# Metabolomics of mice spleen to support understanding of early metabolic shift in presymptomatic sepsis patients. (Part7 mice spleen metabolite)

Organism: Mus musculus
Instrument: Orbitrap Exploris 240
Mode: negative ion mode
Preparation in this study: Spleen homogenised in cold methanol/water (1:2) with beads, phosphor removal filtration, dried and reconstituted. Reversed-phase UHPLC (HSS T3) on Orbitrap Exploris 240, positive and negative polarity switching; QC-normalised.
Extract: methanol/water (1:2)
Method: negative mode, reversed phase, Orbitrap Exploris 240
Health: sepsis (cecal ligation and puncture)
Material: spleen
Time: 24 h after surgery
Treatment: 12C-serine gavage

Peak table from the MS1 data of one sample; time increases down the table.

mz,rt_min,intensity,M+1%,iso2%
221.842,2.59,1.4e5,-,-
254.897,2.62,3.4e5,-,-
288.877,2.62,2.8e5,5,99
155.874,2.62,1.7e5,-,-
228.968,2.62,1.6e5,-,-
298.906,2.62,1.5e5,-,-
218.939,2.62,1.4e5,-,-
227.960,2.62,8.7e4,-,-
300.903,2.62,8.0e4,-,-
292.871,2.62,7.6e4,-,-
256.894,2.62,6.7e4,-,-
244.963,2.62,6.3e4,-,-
234.934,2.62,5.7e4,-,-
290.010,2.62,5.1e4,-,-
272.958,2.64,3.0e5,8,-
217.931,2.64,8.4e4,-,-
262.015,2.64,6.9e4,-,-
208.910,2.64,5.8e4,-,-
309.990,2.64,5.5e4,-,-
345.966,2.64,5.4e4,-,-
243.062,2.65,1.5e5,11,-
210.958,2.65,5.7e4,-,-
367.927,2.65,5.0e4,-,-
271.057,2.66,7.5e4,-,-
289.068,2.66,7.3e4,-,-
304.145,2.67,1.8e5,11,-
116.929,2.70,2.1e5,-,-
358.107,2.71,9.1e4,-,-
403.105,2.72,1.2e5,16,-
195.811,2.72,1.0e5,-,-
199.805,2.73,7.2e4,-,-
412.069,2.77,5.1e4,-,-
116.929,2.80,2.4e5,-,-
189.871,2.84,1.4e5,-,-
213.873,2.84,1.1e5,-,-
143.884,2.84,9.2e4,-,-
148.879,2.84,9.2e4,-,-
220.909,2.84,6.5e4,-,-
100.934,2.85,4.2e5,-,-
116.929,2.85,2.6e5,-,-
161.850,2.85,2.4e5,-,-
219.863,2.85,2.0e5,-,-
187.874,2.85,2.0e5,-,-
129.867,2.85,1.6e5,-,-
173.926,2.85,1.5e5,-,-
119.908,2.85,1.0e5,-,-
228.846,2.85,8.1e4,-,-
283.856,2.85,7.2e4,-,-
242.887,2.85,6.9e4,-,-
145.881,2.85,6.6e4,-,-
157.863,2.85,5.9e4,-,-
285.853,2.85,5.1e4,-,-
238.875,2.87,1.4e5,-,-
102.934,2.87,8.4e4,-,-
210.879,2.87,6.0e4,-,-
240.872,2.87,5.3e4,-,-
122.894,2.88,5.1e4,-,-
322.045,2.92,1.7e5,11,-
511.793,2.93,1.5e5,-,-
308.162,2.94,1.8e5,20,-
179.936,2.94,1.6e5,-,-
496.790,2.95,5.8e4,-,-
463.794,2.95,5.1e4,-,-
263.071,2.96,1.5e5,10,-
116.929,2.98,2.5e5,-,-
465.787,2.99,1.2e5,-,-
656.715,2.99,8.8e4,-,-
260.125,3.00,2.2e5,12,-
100.934,3.01,2.8e5,-,-
317.126,3.04,6.7e4,18,-
334.003,3.04,6.7e4,-,-
345.039,3.04,6.7e4,-,-
344.031,3.05,1.2e5,-,-
187.861,3.06,5.0e4,-,-
286.026,3.07,1.3e5,-,-
284.926,3.07,7.0e4,-,-
287.034,3.07,6.9e4,-,-
294.955,3.07,6.9e4,-,-
315.968,3.07,5.3e4,-,-
289.034,3.07,5.3e4,-,-
474.142,3.07,5.1e4,-,-
217.083,3.07,5.0e4,-,-
275.997,3.09,1.2e5,-,-
303.913,3.09,9.6e4,-,-
153.913,3.12,1.6e5,-,-
226.900,3.12,7.8e4,-,-
125.899,3.12,6.2e4,-,-
293.885,3.14,1.1e5,-,-
265.890,3.14,1.0e5,-,-
252.916,3.14,8.5e4,-,-
123.878,3.15,1.0e5,-,-
165.844,3.18,7.9e4,-,-
317.937,3.18,6.8e4,-,-
129.936,3.19,4.5e5,6,-
116.928,3.19,2.9e5,-,-
163.847,3.19,2.7e5,-,-
144.923,3.19,2.2e5,-,-
119.908,3.19,1.7e5,-,-
85.947,3.19,1.4e5,-,-
101.934,3.19,1.0e5,-,-
115.921,3.19,8.1e4,-,-
134.895,3.19,7.5e4,-,-
352.854,3.19,7.4e4,-,-
163.897,3.19,7.1e4,-,-
99.926,3.19,6.6e4,-,-
230.843,3.19,5.6e4,-,-
248.904,3.23,9.5e4,-,-
116.928,3.24,2.8e5,-,-
322.045,3.24,1.4e5,12,-
288.157,3.24,1.1e5,16,-
102.934,3.24,7.3e4,-,-
304.145,3.26,1.1e5,-,-
102.934,3.28,7.9e4,-,-
309.856,3.28,4.9e4,-,-
230.114,3.31,6.0e4,-,-
155.874,3.32,1.6e5,-,-
136.863,3.32,1.2e5,-,-
387.001,3.33,2.8e5,14,-
276.102,3.33,1.4e5,13,-
126.881,3.33,1.0e5,-,-
339.838,3.33,6.3e4,-,-
366.943,3.35,3.1e5,13,64
288.084,3.35,2.5e5,10,-
376.972,3.35,2.0e5,13,33
160.842,3.35,1.9e5,5,109
116.928,3.35,1.9e5,-,-
278.055,3.35,1.0e5,-,-
402.920,3.35,1.0e5,-,-
404.917,3.35,8.9e4,-,-
356.071,3.35,5.2e4,-,-
109.041,3.35,5.1e4,-,-
132.868,3.36,3.8e5,-,-
134.865,3.36,2.8e5,-,-
249.091,3.36,2.2e5,9,5
164.836,3.36,6.5e4,-,-
373.956,3.37,6.4e4,-,-
187.861,3.37,5.3e4,-,-
383.985,3.37,5.1e4,-,-
439.096,3.44,1.0e5,19,-
338.859,3.44,6.5e4,-,-
187.874,3.45,1.9e5,-,-
283.856,3.47,6.9e4,-,-
145.881,3.47,6.2e4,-,-
100.934,3.48,4.4e5,-,-
129.936,3.48,3.2e5,-,-
116.929,3.48,2.6e5,-,-
173.926,3.48,1.5e5,-,-
144.923,3.48,1.4e5,-,-
85.947,3.48,1.1e5,-,-
123.878,3.48,1.1e5,-,-
101.934,3.48,5.7e4,-,-
244.130,3.49,4.0e5,10,-
242.887,3.50,7.1e4,-,-
169.907,3.50,6.8e4,-,-
302.147,3.50,6.1e4,-,-
238.875,3.52,1.2e5,-,-
197.808,3.52,9.6e4,-,-
265.890,3.52,9.1e4,-,-
143.884,3.52,8.6e4,-,-
252.916,3.52,8.3e4,-,-
203.104,3.54,3.1e5,8,-
318.016,3.54,2.9e5,11,-
307.987,3.54,2.4e5,10,30
299.955,3.54,1.4e5,-,-
273.018,3.54,5.8e4,-,-
297.958,3.55,2.1e5,-,-
272.010,3.55,8.6e4,-,-
129.103,3.55,6.3e4,-,-
261.981,3.55,6.1e4,-,-
275.919,3.57,9.2e4,-,-
323.029,3.62,1.1e5,10,-
102.934,3.63,7.1e4,-,-
148.919,3.63,5.4e4,-,-
498.785,3.64,5.4e4,-,-
209.834,3.68,1.7e5,-,-
189.871,3.68,1.3e5,-,-
213.873,3.68,1.2e5,-,-
293.885,3.68,1.1e5,-,-
285.853,3.68,5.1e4,-,-
116.929,3.69,2.7e5,-,-
161.850,3.69,2.2e5,-,-
163.847,3.69,2.2e5,-,-
129.867,3.69,1.6e5,-,-
195.811,3.69,8.1e4,-,-
119.908,3.69,7.9e4,-,-
165.844,3.69,7.5e4,-,-
157.863,3.69,6.1e4,-,-
228.846,3.69,6.1e4,-,-
157.872,3.72,1.0e5,-,-
453.786,3.72,6.7e4,18,-
307.856,3.73,1.4e5,-,-
180.900,3.74,1.3e5,-,-
656.715,3.74,1.0e5,32,14
336.859,3.77,1.5e5,-,-
494.790,3.77,6.9e4,-,-
326.830,3.77,5.6e4,-,-
165.005,3.78,6.2e4,-,-
205.936,3.78,6.0e4,-,-
389.053,3.78,5.5e4,-,-
167.021,3.79,2.5e5,7,-
